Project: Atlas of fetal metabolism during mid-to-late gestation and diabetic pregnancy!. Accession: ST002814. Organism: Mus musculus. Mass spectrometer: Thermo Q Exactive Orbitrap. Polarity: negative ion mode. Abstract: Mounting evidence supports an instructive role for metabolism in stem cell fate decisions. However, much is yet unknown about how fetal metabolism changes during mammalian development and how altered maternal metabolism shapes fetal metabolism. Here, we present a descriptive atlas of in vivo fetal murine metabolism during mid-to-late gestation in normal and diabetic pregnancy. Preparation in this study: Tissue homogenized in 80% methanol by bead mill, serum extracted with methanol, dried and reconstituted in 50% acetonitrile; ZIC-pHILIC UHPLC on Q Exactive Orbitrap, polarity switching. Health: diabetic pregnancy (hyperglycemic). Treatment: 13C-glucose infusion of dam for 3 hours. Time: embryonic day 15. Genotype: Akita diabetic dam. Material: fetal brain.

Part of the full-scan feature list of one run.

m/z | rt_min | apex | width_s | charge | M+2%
357.1310 | 4.92 | 3.8e4 | 22 | - | -
148.0217 | 4.92 | 3.7e4 | 25 | - | -
291.0812 | 4.92 | 3.4e4 | 19 | - | -
334.1229 | 4.92 | 2.4e4 | 16 | - | -
84.0435 | 4.92 | 2.3e4 | 19 | - | -
95.0232 | 4.92 | 2.3e4 | 28 | - | -
317.0763 | 4.92 | 2.0e4 | 32 | - | -
211.1067 | 4.92 | 1.9e4 | 47 | - | -
199.0954 | 4.92 | 1.8e4 | 98 | - | -
137.0223 | 4.92 | 1.7e4 | 51 | - | -
70.0280 | 4.92 | 1.7e4 | 16 | - | -
327.9944 | 4.92 | 1.5e4 | 12 | - | -
119.0329 | 4.97 | 2.3e5 | 57 | - | -
74.0229 | 4.97 | 1.4e5 | 28 | - | -
320.0084 | 4.97 | 8.0e4 | 22 | - | -
182.9705 | 4.97 | 7.8e4 | 140 | - | -
126.9030 | 4.97 | 6.0e4 | 25 | - | -
317.9927 | 4.97 | 3.7e4 | 19 | - | -
123.0197 | 4.97 | 3.2e4 | 28 | - | -
237.0530 | 4.97 | 3.1e4 | 38 | - | -
406.1952 | 4.97 | 2.9e4 | 16 | - | -
134.0260 | 4.97 | 2.8e4 | 16 | - | -
186.0748 | 4.97 | 2.4e4 | 25 | - | -
284.1423 | 4.97 | 2.3e4 | 31 | - | -
310.1273 | 4.97 | 2.3e4 | 114 | - | -
337.0850 | 4.97 | 2.2e4 | 16 | - | -
147.0408 | 4.97 | 2.0e4 | 19 | - | -
372.1144 | 4.97 | 1.7e4 | 12 | - | -
342.1409 | 4.97 | 1.6e4 | 12 | - | -
145.0597 | 4.97 | 1.6e4 | 31 | - | -
185.0547 | 4.97 | 1.5e4 | 25 | - | -
225.0624 | 5.02 | 2.2e5 | 25 | 1 | -
320.1589 | 5.02 | 1.3e5 | 19 | - | -
414.1671 | 5.02 | 1.3e5 | 25 | 1 | -
182.9342 | 5.02 | 9.6e4 | 110 | - | -
116.9575 | 5.02 | 4.4e4 | 281 | - | -
209.0217 | 5.02 | 3.9e4 | 22 | - | -
241.0363 | 5.02 | 3.1e4 | 25 | - | -
252.0162 | 5.02 | 2.8e4 | 28 | - | -
216.0970 | 5.02 | 2.4e4 | 16 | - | -
392.1231 | 5.02 | 2.4e4 | 19 | - | -
436.1486 | 5.02 | 2.3e4 | 22 | - | -
125.9888 | 5.02 | 2.0e4 | 16 | - | -
148.0596 | 5.02 | 2.0e4 | 22 | - | -
193.0343 | 5.02 | 1.9e4 | 47 | - | -
320.0597 | 5.02 | 1.7e4 | 16 | - | -
329.1216 | 5.02 | 1.4e4 | 16 | - | -
155.0440 | 5.07 | 1.4e5 | 31 | - | -
116.9265 | 5.07 | 1.3e5 | 28 | - | -
194.9036 | 5.07 | 6.0e4 | 22 | - | -
185.0197 | 5.07 | 5.4e4 | 22 | - | -
226.0370 | 5.07 | 5.2e4 | 25 | - | -
180.0314 | 5.07 | 5.2e4 | 22 | - | -
199.0699 | 5.07 | 5.0e4 | 41 | - | -
429.1507 | 5.07 | 4.2e4 | 19 | - | -
182.0549 | 5.07 | 4.0e4 | 25 | - | -
265.0551 | 5.07 | 4.0e4 | 25 | - | -
404.1643 | 5.07 | 3.4e4 | 43 | - | -
116.0485 | 5.07 | 2.9e4 | 25 | - | -
206.0754 | 5.07 | 2.8e4 | 19 | - | -
284.0131 | 5.07 | 2.3e4 | 22 | - | -
407.1691 | 5.07 | 2.2e4 | 19 | - | -
374.0732 | 5.07 | 2.0e4 | 16 | - | -
204.0780 | 5.07 | 1.8e4 | 16 | - | -
337.0417 | 5.07 | 1.8e4 | 22 | - | -
259.1279 | 5.13 | 1.7e5 | 28 | - | -
199.0036 | 5.13 | 1.3e5 | 34 | - | -
344.0724 | 5.13 | 1.2e5 | 19 | - | -
346.0880 | 5.13 | 1.0e5 | 16 | - | -
182.9867 | 5.13 | 9.0e4 | 66 | - | -
448.1189 | 5.13 | 8.6e4 | 16 | - | -
102.0177 | 5.13 | 7.6e4 | 43 | - | -
298.9536 | 5.13 | 4.9e4 | 19 | - | -
387.1143 | 5.13 | 4.2e4 | 16 | - | -
338.0705 | 5.13 | 4.1e4 | 19 | - | -
316.1139 | 5.13 | 3.3e4 | 44 | - | -
329.0634 | 5.13 | 3.1e4 | 13 | - | -
478.1661 | 5.13 | 3.1e4 | 16 | - | -
368.0696 | 5.13 | 3.1e4 | 16 | - | -
417.1247 | 5.13 | 3.0e4 | 16 | - | -
203.1104 | 5.13 | 3.0e4 | 50 | - | -
163.0227 | 5.13 | 2.5e4 | 19 | - | -
170.0801 | 5.13 | 2.3e4 | 116 | - | -
365.1324 | 5.13 | 2.1e4 | 31 | - | -
158.0438 | 5.13 | 2.1e4 | 60 | - | -
125.0044 | 5.13 | 1.9e4 | 19 | - | -
141.0648 | 5.13 | 1.9e4 | 16 | - | -
143.0103 | 5.13 | 1.5e4 | 34 | - | -
389.0821 | 5.18 | 1.4e5 | 19 | - | -
403.1089 | 5.18 | 1.3e5 | 19 | - | -
199.0452 | 5.18 | 1.3e5 | 31 | - | -
425.1062 | 5.18 | 1.1e5 | 22 | 1 | -
325.0337 | 5.18 | 8.5e4 | 16 | - | -
363.0668 | 5.18 | 6.5e4 | 19 | - | -
199.1105 | 5.18 | 5.1e4 | 13 | - | -
392.0758 | 5.18 | 4.2e4 | 16 | - | -
347.0155 | 5.18 | 3.8e4 | 19 | - | -
183.0276 | 5.18 | 3.5e4 | 73 | - | -
467.1147 | 5.18 | 3.1e4 | 19 | - | -
437.1657 | 5.18 | 3.0e4 | 22 | - | -
